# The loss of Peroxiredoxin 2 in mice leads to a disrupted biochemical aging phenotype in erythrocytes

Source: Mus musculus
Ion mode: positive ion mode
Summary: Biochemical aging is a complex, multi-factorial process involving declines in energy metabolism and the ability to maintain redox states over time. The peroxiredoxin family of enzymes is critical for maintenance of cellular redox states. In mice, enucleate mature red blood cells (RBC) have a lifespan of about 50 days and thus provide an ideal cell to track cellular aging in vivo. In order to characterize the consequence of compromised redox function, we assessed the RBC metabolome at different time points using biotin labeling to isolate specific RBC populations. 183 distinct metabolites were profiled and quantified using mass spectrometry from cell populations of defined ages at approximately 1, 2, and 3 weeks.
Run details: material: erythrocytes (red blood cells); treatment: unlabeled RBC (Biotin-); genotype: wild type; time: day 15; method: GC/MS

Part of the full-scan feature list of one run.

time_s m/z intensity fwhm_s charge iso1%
652 69.2 6.0e4 3 - -
652 133.2 7.7e4 2 - -
652 191.1 8.1e4 6 - -
653 208.2 1.3e5 4 - -
653 206.5 1.4e5 1 - -
656 69.1 6.7e4 2 - -
656 281.2 1.2e5 1 - -
657 205.9 7.1e4 1 - -
657 96.0 6.6e4 3 - -
657 74.6 6.0e4 3 - -
657 299.1 6.4e4 3 - -
658 133.1 8.0e4 2 - -
658 72.7 1.6e5 1 - -
658 149.1 1.2e5 2 - -
661 209.1 8.1e4 2 - -
662 146.3 7.8e4 2 - -
662 77.0 7.1e4 3 - -
663 86.1 8.1e4 2 - -
663 207.3 2.7e5 2 - -
665 191.1 7.4e4 3 - -
665 146.8 1.7e5 3 - -
666 208.3 1.0e5 3 - -
666 299.2 7.7e4 2 - -
667 209.3 6.2e4 4 - -
667 281.2 1.1e5 9 - -
667 148.2 1.0e5 1 - -
667 268.1 7.5e4 2 - -
667 149.1 7.1e4 1 - -
668 74.7 9.7e4 1 - -
670 191.2 8.8e4 4 - -
671 72.0 6.6e4 3 - -
671 209.1 8.3e4 6 - -
672 206.4 1.2e5 3 - -
672 133.1 8.4e4 1 - -
672 74.2 6.7e4 2 - -
672 96.1 6.4e4 2 - -
673 77.1 7.1e4 10 - -
674 149.2 6.2e4 1 - -
674 148.1 7.2e4 3 - -
676 205.2 6.2e4 1 - -
